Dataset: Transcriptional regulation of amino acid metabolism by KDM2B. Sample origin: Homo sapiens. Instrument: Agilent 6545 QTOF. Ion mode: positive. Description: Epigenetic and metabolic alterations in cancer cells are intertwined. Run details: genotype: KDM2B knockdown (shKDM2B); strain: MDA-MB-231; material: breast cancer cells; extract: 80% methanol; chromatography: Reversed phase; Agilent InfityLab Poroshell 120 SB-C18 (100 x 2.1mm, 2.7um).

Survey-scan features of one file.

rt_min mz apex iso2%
6.15 172.0059 5.6e5 -
6.15 354.1752 2.0e5 -
6.17 167.1064 1.6e5 -
6.19 322.1417 1.7e5 -
6.20 254.1016 3.8e5 -
6.21 295.1642 8.6e5 -
6.21 185.9738 2.9e5 -
6.21 232.1536 1.5e5 -
6.23 329.1488 3.6e5 -
6.24 413.1414 2.6e5 -
6.24 466.2681 1.7e5 -
6.25 358.1968 3.1e5 -
6.25 466.5188 1.8e5 -
6.25 213.1114 1.7e5 -
6.26 83.0860 1.8e5 -
6.27 245.1856 2.7e5 -
6.29 260.1487 3.3e5 -
6.29 314.1805 2.5e5 -
6.30 283.1742 6.1e5 -
6.30 328.2318 2.4e5 -
6.31 263.1421 8.2e5 -
6.31 221.5763 5.6e5 -
6.31 267.0971 2.1e5 -
6.31 192.0513 1.7e5 -
6.31 306.1536 1.5e5 -
6.31 261.1265 1.5e5 -
6.32 235.1798 6.2e5 -
6.32 304.1744 4.7e5 -
6.32 185.0805 2.3e5 -
6.32 230.1380 2.1e5 -
6.35 167.1174 2.9e5 -
6.37 520.2374 1.7e5 -
6.38 136.0754 6.5e5 -
6.39 409.2077 1.5e6 3
6.41 259.1330 5.8e5 -
6.41 256.1150 3.9e5 -
6.41 216.1226 3.2e5 -
6.42 304.1906 8.5e5 -
6.42 104.0709 3.8e5 -
6.42 202.1067 3.6e5 -
6.42 454.1094 2.4e5 -
6.42 349.1935 2.4e5 -
6.42 321.2011 2.0e5 -
6.44 364.7014 3.4e5 -
6.49 307.1312 1.6e5 -
6.50 701.3331 4.6e5 -
6.51 341.1158 3.3e5 -
6.51 125.0388 2.4e5 -
6.54 235.1800 7.7e5 -
6.54 786.1624 2.8e5 8
6.54 1121.2074 2.0e5 -
6.54 661.9979 1.5e5 -
6.56 251.6649 8.1e5 -
6.57 392.1809 7.3e5 -
6.57 502.3233 2.5e5 -
6.58 180.1016 2.8e5 -
6.58 528.2886 2.1e5 -
6.58 381.1878 2.1e5 -
6.58 703.7132 1.5e5 -
6.61 297.1260 1.9e5 -
6.62 304.1746 5.9e5 -
6.62 260.1486 3.6e5 -
6.62 1122.0093 2.9e5 -
6.62 130.1589 1.5e5 -
6.63 301.1861 1.4e6 -
6.63 332.2057 4.9e5 -
6.63 632.7995 3.3e5 -
6.63 358.1053 1.6e5 -
6.63 270.1904 1.5e5 -
6.67 408.5759 1.8e5 -
6.68 91.0545 5.9e5 -
6.68 1121.8109 2.6e5 -
6.68 1121.4096 2.4e5 -
6.68 708.2317 1.7e5 -
6.68 211.1074 1.6e5 -
6.68 725.2572 1.5e5 14
6.68 935.5105 1.5e5 -
6.69 663.3853 5.9e5 -
6.69 332.4468 3.6e5 -
6.69 366.2020 1.6e5 -
6.69 332.6972 1.5e5 -
6.69 934.5066 1.5e5 -
6.70 1121.6085 2.8e5 -
6.72 935.0085 2.3e5 -
6.72 814.3340 2.2e5 -
6.72 480.2192 2.2e5 -
6.73 287.0800 9.6e5 -
6.73 190.1066 6.5e5 -
6.73 332.1383 4.6e5 -
6.73 149.1170 3.8e5 -
6.73 276.1433 3.3e5 -
6.74 415.2281 2.2e5 -
6.77 169.0857 4.8e5 -
6.77 109.0649 2.0e5 -
6.77 197.0058 1.5e5 -
6.79 290.1592 1.5e6 -
6.79 682.3293 4.6e5 -
6.81 97.1014 4.5e5 -
6.81 90.0917 3.9e5 -
6.81 1122.2119 2.9e5 -
6.82 220.1172 1.1e6 -
6.82 216.1587 2.4e5 -
6.82 529.2953 1.8e5 -
6.83 91.0393 3.4e5 -
6.83 153.0906 2.9e5 -
6.83 935.3430 1.6e5 -
6.85 111.0804 4.2e5 -
6.85 188.1276 2.6e5 -
6.85 307.1314 2.3e5 -
6.85 934.6771 2.0e5 -
6.85 1122.4104 2.0e5 -
6.85 336.1909 1.8e5 -
6.86 320.2057 2.5e5 -
6.87 276.1801 3.4e5 -
6.87 202.0528 1.8e5 -
6.88 86.0969 1.8e5 -
6.91 327.2007 8.2e5 -
6.91 194.1170 4.1e5 -
6.91 372.2582 3.9e5 -
6.91 358.2069 3.2e5 45
6.91 97.0651 2.9e5 -
6.91 935.1780 2.2e5 -
6.91 291.1627 2.1e5 -
6.91 388.2333 1.8e5 -
6.92 639.9327 5.9e5 -
6.92 799.6619 4.4e5 -
6.92 640.3321 2.8e5 -
6.92 591.1194 2.1e5 -
6.92 609.2710 1.6e5 -
6.92 738.6474 1.6e5 -
6.92 451.2338 1.5e5 -
6.92 590.9185 1.5e5 -
6.93 219.1124 1.6e6 -
6.93 457.1111 7.9e5 -
6.93 640.1324 4.8e5 -
6.93 799.9139 4.7e5 -
6.93 332.2057 4.2e5 -
6.93 202.0855 3.9e5 -
6.93 639.7325 3.7e5 -
6.93 533.4451 3.0e5 -
6.93 799.4130 2.9e5 -
6.93 591.3194 1.8e5 -
6.93 533.2778 1.5e5 -
6.94 271.1756 1.6e5 -
6.95 262.1641 6.7e5 -
6.97 243.1330 3.7e5 -
6.97 280.1747 1.5e5 -
6.98 194.1747 1.0e6 -
6.99 166.1434 6.5e5 -
6.99 131.1064 3.2e5 -
7.01 95.0858 6.1e5 -
7.01 276.1800 3.9e5 -
7.01 248.1488 3.7e5 -
7.01 450.7600 2.4e5 -
7.01 229.1065 1.8e5 -
7.01 381.2048 1.5e5 -
7.02 178.0857 2.6e5 -
7.04 423.2528 1.9e5 -
7.04 391.1996 1.5e5 -
7.05 353.6808 2.7e5 -
7.06 114.0914 3.5e5 -
7.06 232.1535 3.3e5 -
7.06 158.0123 2.4e5 -
7.11 302.2063 6.0e5 -
7.13 766.8524 9.4e5 -
7.13 301.1862 6.9e5 -
7.13 483.2728 3.0e5 -
7.13 190.0892 2.9e5 -
7.13 643.6916 2.8e5 -
7.13 483.0211 2.6e5 -
7.13 648.9116 1.6e5 -
7.13 246.1332 1.5e5 -
7.14 133.0793 1.3e6 -
7.14 149.1170 1.2e6 -
7.14 192.1013 7.5e5 -
7.14 364.1890 5.2e5 -
7.14 567.9230 2.3e5 -
7.14 908.2750 1.6e5 -
7.14 648.7674 1.5e5 -
7.16 158.0962 2.9e5 -
7.16 180.0803 2.8e5 -
7.16 908.0730 2.0e5 -
7.16 549.2691 1.8e5 -
7.16 176.0931 1.8e5 -
7.16 907.8729 1.6e5 -
7.16 756.8954 1.5e5 -
7.17 200.2003 1.5e5 -
7.18 457.2643 8.1e5 -
7.18 210.1344 3.3e5 -
7.18 721.3544 1.9e5 -
7.19 297.1258 2.1e5 -
7.19 668.3423 1.5e5 -
7.20 307.1314 6.2e5 -
7.20 350.0833 3.0e5 -
7.20 136.0614 2.9e5 -
7.20 288.1948 2.7e5 -
7.22 194.1170 4.5e5 -
7.23 278.1591 3.6e5 -
7.24 306.1904 6.5e5 -
7.24 257.1141 2.8e5 -
